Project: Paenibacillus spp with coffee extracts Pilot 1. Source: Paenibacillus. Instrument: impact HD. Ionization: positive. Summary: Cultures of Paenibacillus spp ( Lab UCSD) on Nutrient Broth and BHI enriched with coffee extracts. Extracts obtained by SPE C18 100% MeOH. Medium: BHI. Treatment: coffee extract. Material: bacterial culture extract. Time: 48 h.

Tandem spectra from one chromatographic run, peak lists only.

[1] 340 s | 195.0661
[69.0046,3];[81.0088,3];[83.0236,10];[98.0254,3];[109.0083,5];[110.0391,26];[111.0237,2];[116.9394,2];[123.0127,23];[124.0810,3];[138.0378,100];[139.0429,6];[154.0448,2];[195.0664,19]

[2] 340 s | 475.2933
[70.0278,2];[104.9595,2];[147.0914,2];[186.9742,2];[251.0302,100];[252.0349,13];[269.0444,2];[307.0963,72];[308.1006,16];[325.1116,2];[363.1615,48];[364.1650,13];[365.1710,2];[381.1706,2]

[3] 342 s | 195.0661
[69.0050,5];[83.0237,10];[98.0258,2];[109.0071,7];[110.0393,24];[111.0239,2];[123.0134,13];[138.0386,100];[139.0400,4];[154.0474,3];[195.0668,28]

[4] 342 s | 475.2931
[120.0504,2];[172.9550,3];[186.9729,3];[217.1151,3];[229.1365,4];[251.0303,100];[252.0331,15];[269.0449,4];[307.0964,84];[308.1006,22];[363.1628,51];[364.1675,15];[365.1678,2];[419.2287,3]

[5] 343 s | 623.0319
[289.9297,10];[331.9424,15];[351.9496,11];[393.9619,25];[413.9694,18];[415.9661,16];[455.9827,21];[475.9900,24];[477.9849,40];[540.0034,100];[541.0074,9];[558.0134,36];[620.4427,12];[623.0316,84]

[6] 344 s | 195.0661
[70.0262,3];[83.0239,4];[97.0043,2];[98.0272,3];[106.9916,2];[109.0083,3];[110.0087,2];[110.0397,25];[123.0122,12];[136.0256,2];[138.0382,100];[139.0408,4];[154.0469,4];[195.0662,18]

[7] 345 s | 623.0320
[289.9295,8];[331.9425,14];[351.9489,10];[393.9629,26];[413.9684,17];[415.9666,16];[455.9831,22];[457.9785,6];[475.9884,24];[477.9844,39];[540.0045,100];[541.0048,11];[558.0152,36];[623.0320,87]

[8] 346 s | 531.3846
[70.0255,4];[104.9590,3];[123.0884,7];[129.0743,4];[155.0571,11];[184.8651,4];[228.9625,5];[229.1327,12];[251.0349,6];[307.0971,11];[363.1612,15];[392.3466,4];[458.4027,4];[531.3853,100]

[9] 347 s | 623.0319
[289.9298,9];[331.9424,15];[351.9497,10];[393.9627,27];[413.9695,16];[415.9661,14];[455.9817,23];[457.9784,6];[475.9886,25];[477.9846,41];[540.0032,100];[541.0054,9];[558.0146,33];[623.0305,81]

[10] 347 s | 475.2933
[104.9599,6];[147.0894,3];[174.9924,3];[229.1373,3];[251.0298,100];[252.0328,18];[307.0964,72];[308.1020,22];[325.1079,4];[363.1628,48];[364.1653,13];[365.1678,3];[419.2225,4];[473.3323,3]

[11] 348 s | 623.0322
[289.9290,9];[331.9425,15];[351.9491,10];[393.9628,23];[413.9719,16];[415.9659,15];[455.9826,20];[457.9777,8];[475.9889,25];[477.9847,42];[540.0035,100];[541.0048,11];[558.0150,32];[623.0312,92]

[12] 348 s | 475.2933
[147.0886,4];[172.9545,5];[174.9929,5];[184.8669,3];[186.9739,6];[229.1382,3];[251.0303,100];[252.0329,8];[269.0461,3];[307.0975,86];[308.1000,19];[309.1006,4];[363.1633,55];[364.1630,12]

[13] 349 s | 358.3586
[70.0278,4];[100.0800,4];[106.0537,10];[115.0554,5];[120.0502,3];[283.2501,7];[340.3473,15];[341.3534,4];[356.2759,5];[358.3580,100]

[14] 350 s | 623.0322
[289.9296,7];[331.9430,13];[351.9488,9];[393.9626,24];[413.9703,14];[415.9645,13];[455.9827,21];[457.9787,7];[475.9890,25];[477.9841,38];[540.0035,100];[541.0048,12];[558.0144,36];[623.0307,83]

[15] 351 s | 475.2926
[104.9597,12];[110.0368,4];[120.0545,5];[178.1099,4];[184.8651,4];[186.9742,9];[229.1386,7];[230.1453,4];[251.0299,100];[252.0287,17];[307.0981,85];[308.0995,23];[363.1630,60];[364.1652,14]

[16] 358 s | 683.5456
[70.0262,3];[211.1258,3];[229.1360,5];[230.0947,8];[230.9290,3];[243.1178,8];[353.2556,100];[354.2582,21];[355.2649,6];[356.2065,4];[519.2576,3];[680.4241,4];[681.4217,6]

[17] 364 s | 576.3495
[110.0390,38];[116.0392,11];[178.1116,23];[183.1264,68];[206.1080,8];[211.1236,68];[212.1265,15];[223.1367,100];[224.1396,13];[229.1350,11];[251.1351,78];[252.1377,8];[326.1984,29];[576.3526,12]

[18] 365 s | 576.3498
[110.0388,44];[116.0394,12];[138.0361,15];[178.1104,33];[183.1268,48];[184.1312,10];[211.1235,96];[223.1365,100];[224.1374,20];[229.1350,23];[251.1345,97];[252.1362,13];[326.1967,25];[461.2838,12]

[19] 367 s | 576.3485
[110.0391,32];[116.0393,20];[138.0386,20];[178.1126,14];[183.1264,67];[184.8655,11];[211.1244,58];[212.1264,23];[223.1363,100];[224.1383,20];[251.1340,86];[252.1336,10];[326.1945,37];[461.2802,12]

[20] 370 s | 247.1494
[98.0251,6];[107.0271,16];[120.0520,5];[124.0568,100];[125.0625,5];[148.0590,19];[165.0888,7]

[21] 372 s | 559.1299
[70.0263,6];[184.8646,7];[223.0442,8];[229.1360,11];[245.0942,7];[263.1231,8];[283.2541,10];[284.9985,7];[301.1987,58];[302.2034,9];[357.0635,10];[360.1820,8];[486.4179,13];[559.1310,100]

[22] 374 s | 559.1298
[70.0259,10];[123.0835,15];[184.8645,31];[194.9888,8];[229.1357,11];[263.1204,13];[301.1983,100];[302.2074,16];[319.2177,9];[333.1706,8];[360.1776,8];[486.4321,18];[557.3525,8];[559.1273,23]

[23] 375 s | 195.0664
[69.0045,2];[81.0046,2];[83.0240,9];[97.0050,3];[110.0391,25];[123.0122,17];[124.0167,4];[138.0384,100];[195.0663,29]

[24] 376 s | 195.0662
[69.0051,3];[70.0258,3];[83.0243,8];[109.0074,7];[110.0397,18];[111.0422,3];[123.0123,18];[138.0380,100];[139.0403,4];[154.0497,3];[195.0647,17]

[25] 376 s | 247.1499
[70.0279,5];[86.0607,6];[107.0271,18];[120.0504,6];[124.0566,100];[125.0594,10];[148.0592,23];[154.0468,11];[165.0862,5];[189.0908,6]

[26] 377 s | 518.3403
[123.0877,6];[184.8649,6];[186.9724,3];[214.9480,5];[301.1940,2];[378.3282,3];[381.2888,3];[382.2875,2];[444.3779,12];[446.3940,6];[515.3870,21];[516.3360,2];[516.3979,8];[518.3393,100]

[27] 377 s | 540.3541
[184.8660,7];[215.1177,3];[228.9626,3];[254.9671,3];[256.2515,7];[281.2834,3];[282.2683,4];[283.2480,4];[311.2813,6];[497.2726,6];[498.2756,3];[537.2982,3];[537.3702,5];[540.3527,100]

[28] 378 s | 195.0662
[83.0237,3];[98.0268,6];[109.0084,6];[110.0391,31];[111.0227,3];[123.0117,15];[138.0381,100];[139.0376,2];[195.0659,32]

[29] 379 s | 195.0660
[83.0242,6];[109.0073,5];[110.0390,25];[116.9389,2];[123.0125,15];[138.0383,100];[139.0410,2];[195.0658,21]

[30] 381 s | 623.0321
[331.9427,11];[351.9509,10];[393.9626,22];[413.9677,18];[415.9656,14];[455.9813,21];[457.9770,6];[475.9890,24];[477.9848,35];[478.9846,6];[540.0033,100];[541.0063,10];[558.0135,33];[623.0318,82]

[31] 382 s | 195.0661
[83.0240,5];[98.0254,2];[109.0057,5];[110.0387,24];[123.0126,16];[138.0381,100];[139.0410,5];[154.0463,4];[195.0667,22]

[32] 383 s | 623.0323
[269.9216,6];[289.9298,7];[331.9440,11];[351.9484,10];[393.9630,25];[413.9690,16];[415.9641,12];[455.9818,21];[475.9894,25];[477.9857,36];[540.0038,100];[541.0065,10];[558.0146,36];[623.0320,84]

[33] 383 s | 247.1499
[83.0237,4];[107.0277,6];[124.0571,100];[125.0626,6];[148.0599,20];[154.0454,4];[165.0877,13]

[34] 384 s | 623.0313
[289.9300,9];[331.9423,11];[351.9503,10];[393.9648,23];[413.9703,15];[415.9662,14];[455.9836,16];[457.9778,6];[475.9906,24];[477.9849,43];[540.0033,100];[541.0074,9];[558.0153,40];[623.0311,83]

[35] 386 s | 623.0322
[289.9291,11];[331.9425,17];[351.9483,12];[393.9628,29];[395.9597,7];[413.9683,17];[415.9643,15];[455.9832,24];[475.9888,23];[477.9853,42];[540.0037,100];[541.0052,11];[558.0136,36];[623.0318,80]

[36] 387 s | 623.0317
[289.9284,10];[331.9429,14];[351.9491,9];[393.9616,27];[413.9689,19];[415.9651,16];[455.9815,22];[457.9771,7];[475.9894,25];[477.9842,43];[540.0027,100];[541.0073,10];[558.0150,32];[623.0308,84]

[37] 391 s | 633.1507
[184.8665,3];[252.8553,2];[266.8789,2];[322.3340,2];[355.0577,4];[357.0588,4];[631.4732,6];[633.1487,100]

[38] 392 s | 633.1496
[184.8678,2];[225.0211,2];[225.0432,2];[266.8770,3];[284.9963,3];[286.9923,3];[299.0456,2];[300.0468,2];[329.2380,4];[356.0618,3];[357.0601,5];[361.0151,3];[631.3182,2];[633.1496,100]

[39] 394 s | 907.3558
[515.1929,1];[907.3552,100]

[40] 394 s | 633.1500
[223.0443,6];[225.0227,5];[284.9962,5];[299.0466,5];[301.0497,6];[329.2324,32];[330.2376,11];[355.0553,7];[356.0630,7];[357.0556,10];[361.0145,4];[631.4122,4];[631.4802,8];[633.1490,100]

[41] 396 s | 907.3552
[515.1926,1];[907.3552,100]

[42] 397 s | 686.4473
[166.0670,1];[230.0946,2];[243.1128,1];[357.2115,2];[519.2655,2];[598.4006,1];[620.4149,3];[620.9136,2];[642.4235,3];[642.9218,2];[683.3487,1];[683.4276,1];[684.4453,2];[686.4473,100]

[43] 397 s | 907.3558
[515.1939,1];[907.3552,100]

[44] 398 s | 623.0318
[331.9430,10];[393.9614,21];[413.9696,13];[415.9660,14];[455.9817,16];[475.9887,21];[477.9836,34];[540.0035,83];[541.0047,9];[558.0142,28];[620.4094,100];[620.9116,71];[621.4124,24];[623.0317,79]

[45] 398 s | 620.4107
[331.9438,3];[351.9532,2];[373.9587,2];[393.9634,7];[413.9693,4];[415.9659,4];[455.9847,7];[475.9899,8];[477.9854,17];[478.9794,2];[540.0042,44];[541.0067,5];[558.0139,12];[620.4103,100]

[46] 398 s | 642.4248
[89.0254,1];[106.9346,1];[133.0557,1];[184.8654,1];[228.9633,1];[329.2295,2];[519.2602,1];[554.3658,1];[576.3904,1];[576.8823,1];[598.3940,4];[598.8931,4];[639.4037,1];[642.4241,100]

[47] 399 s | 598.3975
[89.0247,1];[184.8664,1];[214.9469,2];[228.9638,1];[329.2351,1];[519.2583,5];[520.2621,1];[554.3708,2];[554.8701,1];[555.3800,1];[595.3658,1];[596.5937,1];[598.3967,100]

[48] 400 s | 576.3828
[166.0650,1];[183.1247,1];[184.8669,1];[211.1255,1];[222.0993,1];[223.1359,2];[226.8603,1];[251.1314,1];[326.1926,1];[519.2518,1];[532.3527,1];[573.4279,1];[573.5278,1];[576.3829,100]

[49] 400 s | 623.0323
[351.9503,10];[393.9635,24];[413.9701,18];[415.9624,13];[455.9812,21];[475.9905,26];[477.9854,43];[540.0041,100];[541.0060,10];[558.0142,39];[620.4111,98];[620.9120,63];[621.4133,29];[623.0312,72]

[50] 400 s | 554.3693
[104.9580,1];[133.0593,1];[172.9554,1];[184.8652,1];[200.1194,1];[245.0977,1];[326.1982,1];[360.1835,1];[393.3792,1];[439.3816,1];[550.6379,1];[551.6314,5];[552.6384,1];[554.3692,100]

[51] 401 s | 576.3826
[211.1235,3];[223.1371,3];[251.1331,2];[326.1969,1];[413.2646,1];[520.2561,1];[532.3522,3];[532.8571,2];[573.4445,1];[573.5270,1];[574.4482,1];[574.4874,1];[574.5312,2];[576.3828,100]

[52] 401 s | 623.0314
[289.9300,9];[331.9447,13];[393.9631,27];[413.9695,16];[415.9669,14];[455.9820,20];[475.9881,27];[477.9856,44];[540.0032,100];[558.0144,38];[620.4108,65];[620.9128,40];[621.4140,14];[623.0305,100]

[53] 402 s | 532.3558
[104.9592,1];[123.0861,1];[127.0594,1];[184.8658,2];[229.1373,1];[252.8585,2];[266.8741,1];[346.7815,1];[363.1629,1];[393.2874,2];[458.3969,2];[460.4077,1];[495.2941,2];[532.3542,100]

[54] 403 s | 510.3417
[64.9365,1];[133.0553,1];[184.8685,2];[214.9461,1];[221.1195,1];[224.8628,1];[256.2458,3];[257.2549,1];[283.2478,4];[400.1822,1];[507.3224,1];[507.3667,1];[508.5780,1];[510.3409,100]

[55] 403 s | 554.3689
[172.9566,1];[184.8684,1];[186.9727,1];[200.1171,1];[229.1374,1];[245.0961,2];[336.3513,1];[393.3787,1];[413.2563,1];[439.3823,1];[510.8443,1];[551.6317,9];[552.6393,1];[554.3691,100]

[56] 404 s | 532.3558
[104.9598,2];[123.0867,3];[155.0526,2];[184.8649,2];[229.1353,3];[254.9732,1];[266.8772,2];[458.3915,3];[459.3972,1];[488.3202,1];[495.2952,4];[496.2995,1];[529.4125,1];[532.3556,100]

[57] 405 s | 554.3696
[184.8669,4];[200.1205,3];[245.0927,5];[254.9667,2];[266.8778,2];[326.1958,7];[393.3741,3];[413.2602,3];[510.3333,3];[550.6297,3];[551.6298,20];[552.2760,3];[552.6317,3];[554.3696,100]

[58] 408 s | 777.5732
[184.8647,1];[228.9673,1];[338.9477,1];[775.5661,1];[777.5728,100]

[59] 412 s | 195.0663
[69.0051,3];[81.0082,3];[83.0236,8];[110.0379,26];[111.0440,5];[123.0124,18];[138.0378,100];[139.0400,4];[195.0667,11]

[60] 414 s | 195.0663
[69.0054,6];[83.0243,4];[98.0270,4];[109.0071,7];[110.0396,19];[123.0133,19];[138.0384,100];[139.0402,5];[195.0653,29]

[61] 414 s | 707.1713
[184.8661,2];[214.9461,1];[223.0400,1];[225.0307,1];[299.0465,1];[355.0594,2];[356.0634,1];[357.0591,4];[359.0186,3];[373.0930,1];[428.2091,2];[495.2626,2];[551.3233,2];[707.1708,100]

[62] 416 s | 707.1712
[104.9602,5];[184.8664,11];[228.9621,6];[240.9489,7];[361.0215,5];[428.2050,7];[551.3192,7];[567.4969,5];[608.3797,8];[705.3776,7];[705.4336,7];[705.5255,8];[707.1711,100]

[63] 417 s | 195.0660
[83.0239,4];[109.0063,3];[110.0394,21];[123.0120,17];[124.0833,3];[138.0386,100];[139.0411,4];[154.0435,5];[195.0661,19]

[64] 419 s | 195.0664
[81.0088,3];[83.0239,6];[109.0068,5];[110.0397,19];[123.0117,11];[138.0381,100];[195.0656,22]

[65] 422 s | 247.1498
[107.0270,10];[120.0490,7];[124.0570,100];[125.0599,3];[148.0607,34];[149.0602,3];[165.0880,9];[184.8656,5]

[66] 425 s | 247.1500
[83.0247,4];[107.0274,8];[120.0479,3];[124.0568,100];[125.0592,9];[148.0603,33];[165.0891,13];[189.0925,4]

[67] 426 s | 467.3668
[90.9427,2];[104.9584,4];[184.8664,7];[186.9756,2];[329.2300,2];[465.2378,2];[465.3537,2];[467.3656,100]

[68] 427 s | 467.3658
[64.9379,2];[104.9593,3];[172.9574,2];[184.8680,7];[465.2215,3];[467.3666,100]

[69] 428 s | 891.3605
[64.9374,1];[158.9362,1];[172.9595,1];[229.1264,1];[383.2223,2];[415.1382,5];[416.1400,1];[499.1958,1];[587.5493,1];[891.3604,100]

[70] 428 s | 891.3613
[383.2180,1];[415.1372,4];[416.1430,1];[499.1893,1];[891.3604,100]

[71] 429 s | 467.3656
[80.9120,2];[134.9772,2];[184.8668,6];[186.9711,2];[465.2294,5];[467.3663,100]

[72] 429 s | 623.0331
[184.8682,8];[331.9402,14];[351.9488,8];[393.9641,21];[413.9712,19];[415.9621,10];[455.9795,20];[475.9919,31];[477.9829,47];[540.0038,100];[541.0069,13];[558.0152,41];[620.4154,9];[623.0311,85]

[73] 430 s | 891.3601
[158.9398,1];[228.9639,1];[415.1359,5];[416.1455,1];[499.1996,1];[891.3599,100]

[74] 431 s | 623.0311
[287.9359,9];[331.9398,12];[351.9534,9];[354.9329,7];[393.9633,27];[413.9708,22];[415.9640,16];[455.9840,25];[475.9914,22];[477.9846,49];[540.0038,100];[541.0021,7];[558.0140,38];[623.0314,84]

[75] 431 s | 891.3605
[90.9413,1];[104.9601,1];[158.9411,1];[184.8663,1];[226.9323,1];[228.9618,1];[254.9631,1];[383.2145,1];[415.1385,5];[416.1387,1];[416.8770,1];[499.2036,1];[587.5357,1];[891.3592,100]

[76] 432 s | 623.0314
[289.9266,8];[331.9419,13];[351.9456,9];[393.9643,20];[413.9709,13];[415.9667,10];[455.9826,22];[475.9935,16];[477.9856,33];[478.9854,8];[540.0020,100];[541.0100,11];[558.0143,29];[623.0314,92]

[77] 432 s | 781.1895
[90.9397,3];[116.1113,3];[132.9600,4];[184.8649,6];[214.9457,3];[228.9675,3];[252.8552,4];[266.8773,4];[346.7755,4];[355.0549,3];[429.0794,3];[777.5624,4];[779.5325,3];[781.1899,100]

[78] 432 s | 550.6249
[104.9603,6];[172.9560,3];[184.8651,10];[186.9740,4];[207.0765,3];[229.1344,3];[240.9483,3];[244.1126,2];[266.8745,5];[298.3368,3];[326.1955,3];[439.1852,3];[497.2706,3];[550.6264,100]

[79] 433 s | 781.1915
[116.1113,5];[184.8664,2];[214.9486,3];[223.0439,2];[299.0475,2];[341.0109,2];[355.0642,2];[356.0594,5];[357.0615,2];[359.0222,3];[360.0139,2];[373.0904,2];[519.2620,2];[781.1902,100]

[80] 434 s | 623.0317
[104.9598,11];[184.8646,12];[291.9249,8];[331.9415,16];[393.9623,26];[413.9745,17];[415.9677,17];[455.9808,17];[475.9888,23];[477.9833,37];[540.0045,100];[541.0040,18];[558.0178,29];[623.0323,79]

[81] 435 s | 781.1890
[90.9415,2];[104.9593,3];[116.1118,6];[172.9544,3];[184.8693,2];[214.9506,2];[228.9692,3];[240.9491,2];[286.9995,2];[355.0641,4];[356.0567,4];[357.0594,4];[779.5352,3];[781.1899,100]

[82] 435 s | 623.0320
[125.9612,9];[184.8676,18];[309.9390,8];[331.9449,11];[351.9536,14];[393.9605,28];[413.9705,18];[415.9639,16];[455.9806,14];[475.9901,22];[477.9851,38];[540.0041,100];[558.0138,35];[623.0315,86]

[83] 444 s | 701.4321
[104.9600,1];[172.9565,2];[184.8667,4];[186.9721,2];[214.9490,2];[228.9661,2];[254.9681,2];[329.1588,1];[459.2005,1];[519.2557,3];[698.4827,3];[698.9916,3];[699.4787,3];[701.4318,100]

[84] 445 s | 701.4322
[132.9562,1];[172.9551,1];[186.9706,1];[214.9457,1];[226.8579,1];[228.9645,1];[254.9607,2];[459.2066,1];[553.4620,1];[698.4816,4];[698.9859,3];[699.5078,1];[699.5596,1];[701.4324,100]

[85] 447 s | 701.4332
[90.9431,2];[104.9626,2];[172.9538,3];[184.8680,3];[209.9211,2];[323.1663,2];[459.1946,2];[519.2483,2];[553.4537,3];[698.4869,10];[698.9861,7];[699.4296,4];[699.5040,3];[701.4337,100]

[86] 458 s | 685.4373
[172.9550,1];[519.2642,1];[647.3655,1];[685.4375,100]

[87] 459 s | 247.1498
[83.0240,8];[107.0291,11];[124.0572,100];[125.0593,8];[148.0595,30];[165.0881,9];[166.9854,3];[184.8676,5]

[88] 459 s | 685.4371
[172.9559,1];[184.8657,1];[519.2601,1];[647.3656,1];[648.3593,1];[685.4373,100]

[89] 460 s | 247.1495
[83.0252,5];[107.0288,13];[124.0574,100];[148.0605,28];[149.0639,6];[165.0887,7];[184.8681,3]

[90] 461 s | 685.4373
[186.9735,1];[647.3607,2];[648.3627,1];[685.4368,100]

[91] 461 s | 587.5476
[90.9410,1];[104.9587,4];[172.9548,2];[184.8671,2];[186.9722,3];[209.9234,1];[266.8734,1];[519.2579,33];[520.2618,10];[521.2645,4];[584.3824,1];[585.3660,1];[585.5289,2];[587.5461,100]
